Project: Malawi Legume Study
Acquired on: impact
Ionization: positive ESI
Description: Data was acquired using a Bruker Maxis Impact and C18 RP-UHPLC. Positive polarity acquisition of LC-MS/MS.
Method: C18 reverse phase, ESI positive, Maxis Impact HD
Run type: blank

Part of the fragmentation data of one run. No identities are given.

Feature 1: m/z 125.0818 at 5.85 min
84.043 [0.327] 84.960 [1.000] 97.028 [0.084] 102.967 [0.114] 115.970 [0.119] 125.084 [0.644]

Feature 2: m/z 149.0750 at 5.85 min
97.992 [0.119] 105.009 [0.119] 105.033 [1.000] 125.035 [0.140]

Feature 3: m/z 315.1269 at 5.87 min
105.033 [0.103] 149.059 [1.000] 150.065 [0.129]

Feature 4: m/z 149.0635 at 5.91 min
91.044 [0.237] 105.035 [1.000] 133.079 [0.156]

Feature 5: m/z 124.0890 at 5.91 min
79.051 [0.023] 122.025 [0.029] 124.087 [1.000]

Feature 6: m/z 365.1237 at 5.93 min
116.981 [0.295] 123.081 [0.524] 167.062 [0.508] 195.122 [0.459] 243.106 [0.541] 251.187 [0.279] 261.070 [0.574] 271.128 [0.590] 275.123 [0.361] 297.947 [0.262] 307.189 [0.262] 318.047 [0.328] 337.187 [0.311] 340.877 [0.377] 341.296 [0.311] 342.157 [0.262] 363.212 [1.000]

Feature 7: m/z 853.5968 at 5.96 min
134.067 [0.048] 155.078 [0.060] 170.009 [0.058] 179.015 [0.054] 183.111 [0.048] 261.154 [0.054] 268.082 [0.044] 392.831 [0.064] 403.437 [0.068] 408.029 [0.066] 533.042 [0.058] 553.787 [0.050] 609.371 [0.046] 693.754 [0.054] 711.448 [0.074] 759.228 [0.050] 786.771 [0.054] 817.950 [0.072] 849.611 [0.048] 850.637 [0.054] 851.455 [0.046] 853.588 [1.000]

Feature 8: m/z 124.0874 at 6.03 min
82.066 [0.009] 84.082 [0.011] 84.962 [0.016] 99.947 [0.021] 124.087 [1.000]

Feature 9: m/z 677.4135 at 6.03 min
110.052 [0.061] 126.051 [0.053] 149.062 [0.046] 178.870 [0.042] 184.077 [0.050] 247.949 [0.053] 263.933 [0.059] 336.167 [0.050] 337.104 [0.633] 338.111 [0.107] 339.080 [0.050] 365.137 [1.000] 366.051 [0.046] 366.107 [0.044] 366.145 [0.110] 368.138 [0.046] 476.840 [0.048] 532.274 [0.046] 566.897 [0.070] 591.043 [0.048] 617.233 [0.046] 677.412 [0.330]

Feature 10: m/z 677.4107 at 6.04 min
87.044 [0.043] 139.072 [0.036] 307.192 [0.032] 326.065 [0.038] 337.017 [0.049] 337.102 [0.653] 338.112 [0.098] 339.101 [0.045] 365.136 [1.000] 365.246 [0.034] 366.140 [0.371] 407.054 [0.035] 481.230 [0.053] 518.292 [0.043] 531.334 [0.041] 537.491 [0.040] 563.526 [0.044] 573.323 [0.034] 621.020 [0.038] 631.397 [0.034] 675.542 [0.034] 677.411 [0.540]

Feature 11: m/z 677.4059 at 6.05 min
125.096 [0.039] 133.084 [0.039] 155.083 [0.040] 185.076 [0.036] 225.039 [0.035] 331.929 [0.042] 337.021 [0.043] 337.056 [0.046] 337.101 [0.460] 338.105 [0.136] 339.111 [0.037] 364.436 [0.036] 365.137 [1.000] 366.133 [0.130] 373.367 [0.042] 415.220 [0.042] 573.327 [0.093] 628.088 [0.040] 631.417 [0.076] 655.144 [0.040] 674.465 [0.036] 677.408 [0.469]

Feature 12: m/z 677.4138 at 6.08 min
124.994 [0.051] 126.026 [0.058] 163.076 [0.056] 251.916 [0.053] 324.967 [0.073] 336.368 [0.056] 337.044 [0.055] 337.107 [0.653] 338.106 [0.068] 365.140 [1.000] 366.036 [0.056] 366.139 [0.228] 376.941 [0.051] 402.935 [0.055] 413.146 [0.053] 530.122 [0.049] 533.128 [0.056] 551.714 [0.051] 585.416 [0.053] 631.411 [0.083] 633.084 [0.064] 674.492 [0.072]

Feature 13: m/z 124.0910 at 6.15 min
122.513 [0.052] 124.088 [1.000]

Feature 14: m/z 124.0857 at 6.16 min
84.050 [0.017] 99.949 [0.021] 124.087 [1.000]

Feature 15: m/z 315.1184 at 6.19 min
105.034 [0.104] 149.060 [1.000] 150.064 [0.154] 229.085 [0.033]

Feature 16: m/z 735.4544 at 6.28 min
87.044 [0.073] 89.051 [0.085] 146.090 [0.063] 184.074 [0.173] 241.109 [0.063] 307.268 [0.058] 337.066 [0.055] 358.967 [0.090] 409.019 [0.055] 410.139 [0.058] 411.135 [0.060] 421.234 [0.083] 441.177 [0.080] 472.905 [0.070] 478.814 [0.080] 522.724 [0.068] 581.176 [0.063] 616.584 [0.075] 621.472 [0.093] 687.916 [0.098] 732.434 [0.088] 735.459 [1.000]

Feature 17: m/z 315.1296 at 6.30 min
105.036 [0.118] 149.059 [1.000] 150.064 [0.128]

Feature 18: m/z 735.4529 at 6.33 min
87.046 [0.094] 164.111 [0.094] 178.070 [0.097] 184.071 [0.347] 185.081 [0.080] 203.103 [0.122] 228.914 [0.087] 286.907 [0.111] 299.105 [0.080] 305.143 [0.094] 362.262 [0.122] 421.231 [0.094] 437.939 [0.118] 445.107 [0.083] 458.944 [0.087] 550.039 [0.087] 569.966 [0.094] 689.445 [0.184] 714.719 [0.111] 731.499 [0.108] 732.496 [0.122] 735.454 [1.000]

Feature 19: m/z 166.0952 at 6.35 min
82.028 [0.054] 83.061 [0.113] 84.961 [0.061] 124.087 [0.733] 125.093 [0.110] 143.999 [0.127] 149.025 [0.061] 166.097 [1.000]

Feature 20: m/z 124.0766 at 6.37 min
83.059 [1.000]

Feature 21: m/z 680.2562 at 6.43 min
170.026 [0.049] 175.094 [0.043] 210.973 [0.052] 235.089 [0.040] 251.022 [0.031] 251.079 [0.036] 253.110 [0.033] 337.106 [0.324] 338.117 [0.042] 339.123 [0.046] 365.137 [1.000] 366.140 [0.168] 512.254 [0.030] 536.534 [0.054] 537.472 [0.040] 538.501 [0.030] 539.501 [0.031] 593.267 [0.037] 632.453 [0.063] 644.017 [0.043] 663.423 [0.030] 677.533 [0.040]

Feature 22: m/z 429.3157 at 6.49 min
82.944 [0.087] 154.049 [0.104] 157.023 [0.070] 217.945 [0.064] 225.079 [0.090] 227.175 [0.074] 246.065 [0.060] 249.175 [0.064] 295.181 [0.107] 297.177 [0.067] 298.079 [0.107] 307.254 [0.074] 315.155 [0.064] 327.183 [0.074] 328.927 [0.067] 345.320 [0.060] 359.192 [0.097] 369.871 [0.060] 404.035 [0.084] 407.849 [0.107] 427.230 [0.157] 429.319 [1.000]

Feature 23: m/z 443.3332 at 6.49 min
95.059 [0.054] 101.116 [0.066] 126.051 [0.074] 159.020 [0.091] 163.084 [0.111] 182.993 [0.051] 194.946 [0.046] 197.012 [0.054] 225.962 [0.123] 256.874 [0.077] 268.300 [0.046] 303.180 [0.063] 306.033 [0.074] 331.016 [0.060] 333.008 [0.049] 333.106 [0.057] 365.249 [0.054] 407.063 [0.057] 409.218 [0.071] 424.349 [0.046] 441.756 [0.063] 443.336 [1.000]

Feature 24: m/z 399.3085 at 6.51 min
82.940 [0.044] 100.111 [0.051] 111.031 [0.053] 142.942 [0.049] 143.073 [0.062] 149.060 [0.078] 172.957 [0.049] 187.027 [0.044] 203.042 [0.051] 213.041 [0.047] 222.938 [0.051] 225.924 [0.044] 253.227 [0.056] 256.938 [0.051] 268.976 [0.049] 275.044 [0.053] 316.993 [0.060] 337.105 [0.213] 367.011 [0.062] 377.009 [0.109] 397.147 [0.056] 399.312 [1.000]

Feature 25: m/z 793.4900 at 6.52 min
115.075 [0.044] 125.001 [0.059] 135.002 [0.037] 169.030 [0.054] 310.035 [0.037] 317.983 [0.042] 365.145 [0.042] 410.028 [0.054] 419.869 [0.039] 424.870 [0.042] 465.222 [0.039] 483.342 [0.039] 532.451 [0.041] 535.166 [0.039] 603.052 [0.051] 689.430 [0.054] 747.504 [0.112] 748.487 [0.079] 790.649 [0.046] 791.532 [0.056] 791.799 [0.064] 793.496 [1.000]

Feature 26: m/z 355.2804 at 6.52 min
77.007 [0.523] 117.074 [0.477] 124.092 [1.000] 129.097 [0.455] 137.133 [0.568] 153.092 [0.500] 158.963 [0.455] 184.071 [0.659] 192.113 [0.386] 220.938 [0.364] 221.003 [0.568] 230.138 [0.500] 231.128 [0.364] 245.050 [0.409] 255.051 [0.409] 280.109 [0.409] 308.953 [0.386] 317.934 [0.523] 319.136 [0.614] 333.194 [0.455] 345.090 [0.681] 353.117 [0.409]

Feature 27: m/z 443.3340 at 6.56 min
148.062 [0.056] 163.075 [0.037] 174.976 [0.043] 179.004 [0.048] 191.021 [0.037] 204.989 [0.046] 266.178 [0.050] 276.740 [0.044] 287.201 [0.037] 296.098 [0.075] 305.973 [0.077] 337.099 [0.054] 341.178 [0.037] 359.009 [0.050] 372.341 [0.058] 373.974 [0.043] 393.175 [0.043] 397.862 [0.046] 438.028 [0.041] 441.216 [0.060] 441.304 [0.054] 443.335 [1.000]

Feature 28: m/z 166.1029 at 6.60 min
84.046 [0.066] 84.962 [0.047] 120.082 [0.136] 124.087 [1.000] 125.072 [0.129] 138.958 [0.066] 149.025 [0.076] 149.097 [0.047] 149.116 [0.087] 150.884 [0.047] 162.009 [0.060]

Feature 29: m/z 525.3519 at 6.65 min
89.048 [0.137] 95.088 [0.107] 149.137 [0.110] 186.122 [0.117] 215.135 [0.089] 253.148 [0.089] 303.209 [0.117] 307.013 [0.082] 315.007 [0.082] 324.949 [0.082] 337.109 [0.151] 352.322 [0.093] 355.216 [0.082] 366.155 [0.110] 407.050 [0.096] 422.217 [0.089] 441.976 [0.086] 482.223 [0.100] 509.390 [0.096] 522.586 [0.103] 523.534 [0.127] 525.354 [1.000]

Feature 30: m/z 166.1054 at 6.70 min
84.962 [0.229] 97.990 [0.078] 107.058 [0.233] 108.065 [0.098] 120.084 [0.114] 124.086 [1.000] 125.072 [0.098] 125.091 [0.257] 126.073 [0.114] 127.086 [0.082] 132.005 [0.110] 149.086 [0.106] 162.023 [0.086]
